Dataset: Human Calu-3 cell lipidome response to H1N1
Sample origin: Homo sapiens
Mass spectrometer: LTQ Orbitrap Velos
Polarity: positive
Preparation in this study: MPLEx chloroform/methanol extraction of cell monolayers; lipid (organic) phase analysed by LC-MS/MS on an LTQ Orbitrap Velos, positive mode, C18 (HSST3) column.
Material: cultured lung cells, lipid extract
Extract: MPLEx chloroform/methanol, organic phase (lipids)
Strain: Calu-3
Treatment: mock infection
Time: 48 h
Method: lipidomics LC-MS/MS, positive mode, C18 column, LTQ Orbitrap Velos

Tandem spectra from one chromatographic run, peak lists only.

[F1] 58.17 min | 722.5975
184.073 100
185.077 24
186.077 11
722.599 3

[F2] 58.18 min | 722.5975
184.176 100
185.111 89
402.188 30
459.214 26
577.779 61
598.423 50
599.609 88
677.415 16
704.882 30
706.090 51

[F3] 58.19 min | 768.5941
184.054 64
502.465 4
504.548 4
519.451 5
627.674 10
709.664 100
713.478 5
716.551 4
725.704 8
756.371 7

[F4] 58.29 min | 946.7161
418.315 45
444.257 57
544.604 42
547.692 49
549.559 42
706.592 66
718.923 44
783.771 84
928.193 79
929.108 100

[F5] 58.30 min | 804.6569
91.054 3
106.947 2
184.073 100
185.077 12
186.077 4
359.254 5
387.289 14
413.303 5
418.307 3
540.752 2

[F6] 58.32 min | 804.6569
413.286 31
418.298 65
490.476 49
642.452 73
706.511 62
760.574 34
761.613 100
774.529 42
786.749 55
787.854 44

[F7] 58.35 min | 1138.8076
556.214 58
601.193 75
747.959 62
857.727 58
869.636 77
907.585 56
976.616 68
1011.394 58
1093.375 87
1121.132 100

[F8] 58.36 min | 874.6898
184.048 100
537.360 14
590.126 24
689.690 19
691.618 19
760.615 15
789.921 16
814.642 21
815.675 45
856.845 24

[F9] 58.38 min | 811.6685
184.087 100
503.178 7
629.638 7
650.732 15
725.617 7
752.620 29
753.532 79
754.139 9
769.450 9
794.936 9

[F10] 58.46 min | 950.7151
265.239 63
361.131 36
492.455 35
511.470 54
594.382 45
608.896 55
629.646 81
768.869 100
805.820 67
892.323 79

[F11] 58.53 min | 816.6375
184.006 100
185.015 22
186.089 10
631.604 3
757.620 4

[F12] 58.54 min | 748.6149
183.987 100
184.996 27
186.032 8
563.525 2
605.597 3
606.623 3
607.596 30

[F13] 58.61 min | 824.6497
183.988 100
185.099 10
186.042 10
641.625 23
682.913 6
683.746 23
701.572 6
765.684 23
766.760 4
824.660 62

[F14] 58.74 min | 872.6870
184.060 19
464.331 55
490.419 34
492.409 13
563.738 20
689.650 21
731.727 18
812.898 26
813.753 100
854.705 24

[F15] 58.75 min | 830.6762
184.041 60
366.416 8
373.352 7
446.386 18
537.948 7
744.692 6
771.789 19
800.382 11
812.590 100
813.426 15

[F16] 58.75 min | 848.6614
125.000 3
184.073 100
848.658 52

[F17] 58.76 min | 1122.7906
351.118 17
398.212 11
618.964 24
673.731 23
769.751 23
862.359 13
900.823 21
1035.013 12
1104.721 100
1105.485 60

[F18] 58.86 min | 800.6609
184.038 100
185.095 15
186.151 8
610.451 2
659.808 7
757.664 5
782.794 6

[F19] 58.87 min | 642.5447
219.251 9
264.181 13
305.349 10
334.349 7
380.705 9
427.411 10
571.350 7
576.691 6
584.376 20
624.670 100

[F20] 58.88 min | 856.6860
184.053 100
462.201 30
478.432 33
524.734 27
559.664 29
600.295 19
673.480 19
694.645 29
838.558 36
852.883 21

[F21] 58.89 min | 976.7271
536.438 15
594.549 19
764.399 15
794.698 22
836.772 20
853.658 19
918.955 22
932.133 26
957.976 50
958.892 100

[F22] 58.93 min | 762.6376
183.983 100
185.114 19
247.031 5
295.683 5
296.324 8
332.291 3
579.013 4
616.587 12
638.704 6
719.522 8

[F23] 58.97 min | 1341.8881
540.541 19
608.880 28
653.470 19
959.055 18
1138.840 44
1220.071 50
1230.711 28
1297.439 26
1307.080 36
1324.001 100

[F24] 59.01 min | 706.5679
266.090 8
267.163 22
327.019 10
353.281 12
380.187 10
393.303 11
561.586 18
583.461 32
663.658 11
706.567 100

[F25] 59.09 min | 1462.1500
364.371 24
365.312 12
392.291 11
589.761 8
590.723 13
730.653 54
731.671 100
732.725 48
953.953 27
954.918 16

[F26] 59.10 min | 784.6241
184.027 35
487.318 12
602.813 19
603.698 36
604.707 100
606.818 11
621.717 14
622.648 50
661.814 8
725.671 36

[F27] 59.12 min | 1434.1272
364.300 11
392.310 43
563.570 11
589.708 15
704.631 81
729.674 10
730.627 100
927.039 15
954.918 9
980.974 23

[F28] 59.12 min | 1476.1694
605.580 100
718.684 8
730.626 29
745.841 8
746.599 67
760.841 8
772.673 14
773.674 13
955.493 6
968.901 8

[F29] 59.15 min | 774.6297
183.997 100
185.055 23
186.075 11
633.662 3
731.634 3

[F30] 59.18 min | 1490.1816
619.664 23
718.643 46
720.611 23
744.653 100
746.774 97
758.663 17
760.724 43
770.623 28
772.730 58
927.748 17

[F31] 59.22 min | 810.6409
183.973 39
618.690 6
627.693 4
629.002 9
629.801 21
630.664 59
631.817 4
647.779 6
648.716 27
751.567 100

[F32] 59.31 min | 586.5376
297.874 29
326.072 41
450.441 70
488.200 45
502.671 62
527.145 41
545.047 15
548.635 100
549.739 31

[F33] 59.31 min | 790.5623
184.016 100
185.036 8
186.060 10
344.886 3
498.226 5
523.486 8
552.270 6
731.726 2
747.579 8

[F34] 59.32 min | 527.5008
190.883 33
268.251 33
317.026 18
349.228 30
372.120 100
466.180 50
484.265 68
504.325 65
509.577 35

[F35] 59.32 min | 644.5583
118.039 3
250.253 22
262.253 100
264.267 5
280.263 15
484.222 3
519.983 3
539.550 3
617.552 3
626.593 5

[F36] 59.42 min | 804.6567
184.056 67
185.087 12
186.075 7
385.263 23
420.328 100
605.632 8
619.695 8
663.633 6
761.616 34
786.721 25

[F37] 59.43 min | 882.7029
306.047 41
459.348 96
464.347 34
504.596 49
553.123 31
601.734 23
778.700 31
822.718 100
823.833 48
865.086 66

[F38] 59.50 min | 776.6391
125.000 2
184.073 100
185.077 24
186.077 13

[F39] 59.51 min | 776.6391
184.040 100
185.061 25
186.059 11
187.062 2
591.609 6
652.741 18
733.648 7
776.629 14

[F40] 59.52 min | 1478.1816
706.734 39
718.595 82
732.725 32
746.700 100
758.688 20
760.720 53
772.618 56
774.728 52
775.757 22
1419.330 23

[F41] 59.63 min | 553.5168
259.266 11
296.939 9
409.447 14
453.460 20
455.462 20
496.286 14
497.502 100
528.136 15
535.508 30
536.513 8

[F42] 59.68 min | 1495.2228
746.639 16
747.677 19
748.656 100
749.685 23
750.724 4
761.701 5
762.696 16
774.683 4
775.771 4
931.746 9

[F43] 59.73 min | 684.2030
149.045 32
221.085 40
225.043 31
239.095 18
285.010 23
299.062 16
341.018 68
355.070 65
359.029 100
429.089 38

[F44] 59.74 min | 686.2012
149.045 63
221.084 59
341.017 65
343.015 61
355.070 60
357.067 70
359.028 90
360.028 54
361.026 100
431.086 51

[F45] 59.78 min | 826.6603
184.055 100
185.062 18
186.031 8
511.322 4
641.732 10
685.761 10
767.626 18
796.869 4
808.802 5
817.387 13

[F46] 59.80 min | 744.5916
184.142 100
185.038 24
473.574 14
474.351 68
479.714 8
670.272 3
714.722 29
726.015 9
732.929 15

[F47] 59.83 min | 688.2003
149.045 47
221.084 35
223.080 34
343.015 66
357.067 60
360.028 38
361.026 100
362.026 38
363.023 44
431.086 31

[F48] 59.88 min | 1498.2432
748.665 95
749.690 100
750.684 20
762.660 17
763.669 18
764.678 4
931.782 8
932.738 12
1438.264 5
1439.256 3

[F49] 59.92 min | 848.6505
183.975 100
184.816 10
582.475 11
632.055 12
665.420 18
702.827 10
750.566 14
789.730 56
818.711 9
839.132 12

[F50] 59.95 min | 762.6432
184.005 18
185.036 3
186.089 3
294.320 11
322.300 100
323.350 13
476.436 3
617.655 6
638.579 3
639.506 5

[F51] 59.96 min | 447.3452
114.932 4
149.023 100
188.057 4
296.775 4
301.931 4
349.366 79
410.147 4
410.177 4
418.074 4
447.342 91

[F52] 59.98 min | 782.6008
480.128 5
577.705 5
723.603 100
724.397 11
725.514 14
764.546 17

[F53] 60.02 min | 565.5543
127.161 41
169.204 88
239.287 65
297.166 52
457.174 100
477.117 52
509.258 65
510.374 80
550.469 62
553.019 51

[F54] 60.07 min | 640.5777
283.219 18
284.317 12
311.314 4
312.342 14
313.259 4
341.409 3
604.579 6
622.672 100
623.561 5
640.573 50

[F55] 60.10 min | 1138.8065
310.953 11
390.358 14
498.603 9
634.805 23
782.247 8
795.984 15
905.512 20
966.958 21
1079.417 17
1120.941 100

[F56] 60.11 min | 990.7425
383.452 22
693.615 16
748.233 17
828.792 24
903.196 22
914.138 18
932.187 21
934.979 21
972.795 100
973.500 20

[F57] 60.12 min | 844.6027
633.762 8
639.510 14
659.560 10
661.415 11
703.789 11
785.723 100
801.755 23
814.790 11
826.700 15
836.186 7

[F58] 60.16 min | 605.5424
135.071 11
149.131 7
248.187 9
249.307 8
265.244 100
266.309 35
267.214 32
321.369 15
340.283 16
531.609 13

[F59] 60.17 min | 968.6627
264.208 46
265.294 15
492.548 88
626.752 73
644.720 22
654.370 24
756.534 20
869.763 29
907.663 35
950.604 100

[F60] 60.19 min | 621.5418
247.195 3
265.246 9
283.250 9
321.365 2
339.291 39
511.584 5
529.535 42
547.551 21
585.656 3
603.585 100
